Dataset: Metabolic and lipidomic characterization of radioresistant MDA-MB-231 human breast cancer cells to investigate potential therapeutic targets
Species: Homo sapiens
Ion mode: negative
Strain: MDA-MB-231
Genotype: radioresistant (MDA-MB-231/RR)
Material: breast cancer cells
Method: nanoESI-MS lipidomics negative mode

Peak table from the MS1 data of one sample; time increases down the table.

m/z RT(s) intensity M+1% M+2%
590.5 91 3.2e3 - -
883.5 91 3.1e3 - -
1038.8 91 3.0e3 - -
549.1 91 2.7e3 - -
576.7 91 2.6e3 - -
557.0 91 5.6e3 - -
534.2 91 4.7e3 - -
550.3 91 4.1e3 - -
835.5 91 3.5e3 - -
746.6 91 3.2e3 - -
773.5 91 3.0e3 - -
605.2 91 2.9e3 - -
575.5 91 2.8e3 - -
1040.2 91 2.8e3 - -
774.2 91 2.6e3 - -
601.0 91 2.6e3 - -
592.1 91 4.8e3 - -
511.3 91 4.7e3 - -
790.7 91 3.9e3 - -
630.3 91 3.7e3 - -
591.5 91 3.0e3 - -
538.3 91 5.3e3 - -
1066.8 91 3.8e3 - -
577.2 91 3.6e3 - -
806.2 91 2.9e3 - -
582.4 91 6.0e3 - -
568.2 91 5.7e3 35 -
596.8 91 3.6e3 - -
744.6 91 3.6e3 - -
783.6 91 3.5e3 - -
1040.5 91 3.1e3 - -
883.6 91 2.5e3 - -
608.2 91 6.8e3 63 -
511.1 91 5.9e3 - -
609.7 91 5.8e3 - -
613.0 91 5.2e3 - -
775.6 91 3.9e3 - -
722.6 91 2.9e3 - -
1067.4 91 2.9e3 93 -
792.5 91 2.7e3 - -
804.3 91 2.6e3 - -
588.8 91 3.7e3 - -
510.1 91 3.7e3 - -
597.2 91 3.3e3 - -
766.6 91 3.3e3 - -
550.9 91 3.2e3 - -
1066.1 91 3.0e3 - -
888.6 91 3.0e3 - -
640.2 91 2.6e3 - -
540.2 92 3.5e3 - -
593.6 92 3.2e3 - -
789.3 92 6.7e3 - -
808.3 92 6.4e3 - -
1036.6 92 2.6e3 89 -
760.6 92 7.0e3 67 -
611.3 92 6.4e3 - -
560.4 92 4.4e3 - -
579.3 92 3.1e3 - -
863.7 92 5.1e3 53 -
758.0 92 4.2e3 - -
533.2 92 3.7e3 - -
593.2 92 3.5e3 - -
578.9 92 3.3e3 - -
774.5 92 3.0e3 - -
693.5 92 2.9e3 - -
576.9 92 2.5e3 - -
594.9 92 4.8e3 - -
556.8 92 4.7e3 - -
762.3 92 3.4e3 - -
1012.6 92 3.2e3 - -
599.5 92 2.9e3 - -
639.4 92 2.8e3 - -
838.5 92 2.7e3 - -
637.2 92 2.7e3 - -
776.7 92 2.7e3 - -
791.5 92 2.6e3 - -
551.0 92 3.3e3 - -
569.3 92 2.8e3 - -
608.7 92 6.8e3 - -
592.2 92 5.3e3 - -
607.3 92 4.7e3 - -
558.1 92 4.1e3 - -
576.4 92 2.8e3 - -
512.1 92 2.8e3 - -
631.9 92 2.8e3 - -
721.6 93 4.1e3 - -
613.7 93 4.0e3 - -
632.8 93 4.0e3 - -
749.6 93 3.7e3 - -
1038.4 93 2.8e3 - -
773.8 93 2.5e3 - -
606.9 93 6.8e3 - -
612.4 93 6.4e3 - -
863.7 93 4.2e3 - -
750.6 93 4.0e3 - -
833.4 93 3.1e3 - -
610.2 93 6.7e3 - -
550.1 93 4.6e3 - -
764.5 93 3.7e3 - -
836.1 93 2.9e3 - -
790.4 93 4.6e3 - -
597.7 93 3.0e3 - -
1066.1 93 3.0e3 - -
831.5 93 3.0e3 74 -
718.6 93 5.8e3 71 -
818.4 93 5.5e3 - -
509.1 93 5.5e3 - -
590.2 93 5.2e3 - -
552.4 93 3.3e3 - -
1037.4 93 3.1e3 - -
582.3 93 5.3e3 - -
722.6 93 4.0e3 - -
774.7 93 3.8e3 - -
630.8 93 3.6e3 - -
806.5 93 3.5e3 - -
1089.6 93 3.3e3 60 -
721.5 93 3.3e3 - -
624.1 93 2.7e3 - -
1088.1 93 2.6e3 - -
595.9 93 4.9e3 - -
614.2 93 4.4e3 - -
576.2 93 4.2e3 - -
759.2 93 4.0e3 - -
567.0 94 5.6e3 - -
550.1 94 4.3e3 - -
581.9 94 4.0e3 - -
510.8 94 3.8e3 - -
606.1 94 3.0e3 - -
1039.4 94 3.0e3 - -
888.6 94 2.9e3 - -
807.3 94 5.7e3 - -
559.6 94 4.4e3 - -
761.0 94 4.3e3 - -
593.3 94 3.8e3 - -
640.2 94 2.9e3 - -
533.9 94 2.6e3 - -
761.3 94 6.3e3 - -
551.1 94 3.8e3 - -
509.4 94 3.7e3 - -
616.0 94 6.1e3 - -
596.2 94 5.8e3 50 -
592.2 94 4.9e3 - -
614.6 94 2.8e3 - -
1067.5 94 3.3e3 - -
836.5 94 3.1e3 85 -
834.4 94 3.6e3 - -
589.4 94 3.2e3 - -
588.0 94 5.8e3 - -
790.4 94 5.0e3 - -
632.7 94 3.8e3 - -
766.6 94 3.2e3 - -
1066.9 94 2.8e3 - -
594.8 94 2.6e3 - -
568.2 94 5.6e3 - -
616.5 94 4.6e3 48 -
540.1 94 3.8e3 - -
762.3 94 3.3e3 - -
749.5 94 3.3e3 - -
581.3 94 3.3e3 - -
861.6 94 3.2e3 - -
598.1 94 3.0e3 - -
634.4 95 3.7e3 - -
640.0 95 3.0e3 - -
616.2 95 6.3e3 - -
806.4 95 3.9e3 - -
835.6 95 3.9e3 - -
523.1 95 2.8e3 - -
761.6 95 6.5e3 - -
835.6 95 3.6e3 - -
596.7 95 3.2e3 - -
865.6 95 3.1e3 - -
618.1 95 3.0e3 - -
549.6 95 3.0e3 - -
831.4 95 3.0e3 - -
1012.3 95 2.9e3 62 -
722.8 95 2.7e3 - -
590.1 95 3.9e3 - -
886.8 95 3.8e3 - -
640.0 95 3.3e3 - -
605.1 95 3.1e3 - -
553.1 95 2.6e3 - -
583.4 95 6.0e3 - -
577.2 95 3.4e3 - -
863.8 95 2.9e3 - -
617.0 95 4.0e3 - -
819.6 95 2.7e3 - -
790.8 95 2.7e3 - -
887.6 95 5.2e3 - -
556.8 95 5.0e3 - -
593.6 95 3.9e3 - -
1040.2 95 3.3e3 - -
764.6 95 3.1e3 - -
640.0 95 2.9e3 - -
745.7 95 2.9e3 - -
550.7 95 2.8e3 - -
1037.7 95 2.6e3 - -
718.6 95 6.1e3 - -
580.5 95 3.8e3 - -
538.1 96 5.8e3 - -
758.1 96 3.9e3 - -
